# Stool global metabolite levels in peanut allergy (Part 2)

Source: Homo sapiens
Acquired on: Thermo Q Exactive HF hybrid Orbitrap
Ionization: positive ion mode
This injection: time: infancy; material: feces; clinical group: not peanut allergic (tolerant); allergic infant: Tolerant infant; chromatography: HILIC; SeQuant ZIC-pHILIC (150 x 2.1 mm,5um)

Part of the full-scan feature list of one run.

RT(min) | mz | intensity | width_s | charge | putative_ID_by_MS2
7.72 | 132.0760 | 9.8e5 | 6 | 1 |
7.74 | 206.1023 | 1.7e6 | 9 | 1 |
7.77 | 198.0874 | 4.0e7 | 9 | 1 |
7.77 | 203.1027 | 1.5e6 | 14 | - |
7.77 | 213.1231 | 1.1e6 | 38 | - |
7.77 | 118.0504 | 7.6e5 | 9 | - |
7.82 | 141.0346 | 1.7e6 | 8 | - |
7.84 | 230.1124 | 8.1e5 | 13 | - |
7.84 | 141.0051 | 7.5e5 | 14 | - |
7.87 | 141.0659 | 1.1e9 | 11 | 1 |
7.87 | 123.0555 | 1.1e8 | 10 | 1 |
7.87 | 95.0609 | 6.4e6 | 10 | - |
7.87 | 142.0632 | 6.0e6 | 10 | - |
7.87 | 81.0454 | 3.4e6 | 10 | 1 |
7.87 | 122.0716 | 1.2e6 | 10 | - |
7.87 | 169.0976 | 6.3e5 | 20 | - |
7.90 | 217.1183 | 1.7e6 | 8 | - | H-thr-pro-oh, C9H16N2O4 [M+H]+
7.90 | 140.6683 | 9.9e5 | 8 | 3 |
7.90 | 141.0830 | 6.8e5 | 12 | - |
7.95 | 112.0509 | 3.6e7 | 16 | 1 |
7.95 | 141.0355 | 3.9e6 | 13 | 1 |
7.95 | 141.0953 | 1.5e6 | 13 | - |
7.95 | 204.0870 | 1.4e6 | 11 | - | C8H14NO5+
7.98 | 162.0762 | 1.2e7 | 11 | 1 |
7.98 | 184.0640 | 4.6e6 | 11 | 1 |
7.98 | 253.1302 | 1.8e6 | 22 | 1 |
8.00 | 130.0867 | 2.0e6 | 24 | - |
8.00 | 315.1567 | 8.3e5 | 13 | - |
8.04 | 132.1021 | 6.3e8 | 20 | - |
8.04 | 86.0971 | 8.1e7 | 19 | 1 |
8.04 | 134.1063 | 2.3e6 | 16 | 1 |
8.04 | 69.0706 | 1.6e6 | 16 | - |
8.04 | 134.1086 | 9.2e5 | 17 | - |
8.06 | 139.1192 | 2.1e7 | 16 | - |
8.06 | 92.1109 | 1.7e6 | 16 | - |
8.06 | 133.0994 | 1.6e6 | 17 | - |
8.06 | 166.0867 | 7.3e5 | 12 | - |
8.06 | 173.1288 | 6.5e5 | 22 | - |
8.13 | 472.2021 | 8.8e6 | 14 | 1 |
8.13 | 473.2040 | 1.1e6 | 14 | 1 |
8.13 | 364.0912 | 7.4e5 | 19 | - |
8.16 | 472.2033 | 7.4e6 | 15 | 1 |
8.16 | 150.0911 | 1.3e6 | 15 | 1 |
8.19 | 358.1342 | 4.0e7 | 14 | 1 |
8.19 | 363.0894 | 1.5e7 | 14 | 1 |
8.19 | 323.0960 | 2.5e6 | 14 | 1 | C12H19O10+
8.19 | 323.0979 | 2.3e6 | 16 | 1 | C12H19O10+
8.19 | 359.1361 | 1.8e6 | 13 | 1 |
8.19 | 118.0867 | 7.9e5 | 19 | - |
8.21 | 490.1610 | 1.7e6 | 11 | 1 |
8.21 | 150.0257 | 1.4e6 | 6 | 1 |
8.21 | 139.0505 | 1.1e6 | 14 | - |
8.24 | 151.0581 | 1.8e6 | 14 | - |
8.24 | 490.1570 | 1.7e6 | 11 | 1 |
8.24 | 150.0922 | 1.6e6 | 14 | 1 |
8.24 | 155.0689 | 6.2e5 | 14 | - |
8.26 | 150.0585 | 3.6e8 | 17 | 1 |
8.26 | 161.0921 | 3.0e7 | 15 | 1 |
8.26 | 133.0319 | 2.9e7 | 14 | 1 |
8.26 | 156.0722 | 2.5e7 | 15 | 1 |
8.26 | 104.0534 | 8.7e6 | 14 | 1 |
8.26 | 88.0763 | 7.9e6 | 17 | 1 |
8.26 | 198.0764 | 1.3e6 | 15 | 1 | C9H12NO4+
8.26 | 181.0498 | 9.2e5 | 12 | 1 |
8.26 | 138.0491 | 7.2e5 | 10 | - |
8.26 | 103.1235 | 6.5e5 | 19 | - |
8.29 | 205.0973 | 9.3e7 | 18 | 1 | C11H13N2O2+
8.29 | 188.0707 | 2.0e7 | 16 | - |
8.29 | 147.0766 | 9.1e6 | 13 | 1 |
8.29 | 129.0662 | 3.1e6 | 11 | 1 |
8.29 | 102.0555 | 9.9e5 | 15 | - |
8.29 | 545.2004 | 6.7e5 | 14 | 1 |
8.29 | 166.0867 | 6.3e5 | 46 | - |
8.29 | 148.0431 | 6.3e5 | 9 | - |
8.32 | 183.0743 | 7.0e5 | 11 | - |
8.36 | 150.0252 | 1.4e6 | 9 | - |
8.41 | 203.1397 | 1.7e6 | 15 | 1 |
8.44 | 164.0921 | 8.9e5 | 15 | 1 |
8.46 | 196.0971 | 8.0e6 | 13 | 1 | C10H14NO3+
8.48 | 138.0551 | 1.3e8 | 16 | 1 | C7H8NO2+
8.48 | 178.0866 | 1.9e6 | 12 | 1 |
8.48 | 129.1026 | 1.5e6 | 12 | - |
8.50 | 154.0501 | 1.2e6 | 37 | - |
8.50 | 207.0799 | 6.8e5 | 12 | - |
8.52 | 191.1028 | 4.1e6 | 20 | 1 |
8.52 | 207.0804 | 6.2e5 | 16 | - |
8.56 | 218.1026 | 8.3e5 | 16 | 1 |
8.59 | 222.0973 | 5.7e6 | 18 | 1 |
8.59 | 204.0871 | 5.0e6 | 30 | - |
8.61 | 187.1080 | 2.2e7 | 21 | 1 |
8.67 | 190.0824 | 1.8e7 | 19 | 1 |
8.67 | 131.0455 | 3.3e6 | 19 | 1 |
8.67 | 221.0926 | 3.0e6 | 15 | - |
8.67 | 212.0650 | 2.5e6 | 15 | 1 |
8.67 | 244.0797 | 1.2e6 | 25 | - |
8.67 | 100.0763 | 7.4e5 | 41 | - |
8.70 | 173.0561 | 3.4e6 | 16 | - |
8.70 | 162.1128 | 1.5e6 | 14 | 1 | C7H16NO3+
8.77 | 114.0918 | 1.3e6 | 32 | - |
8.79 | 212.0952 | 1.6e7 | 52 | - |
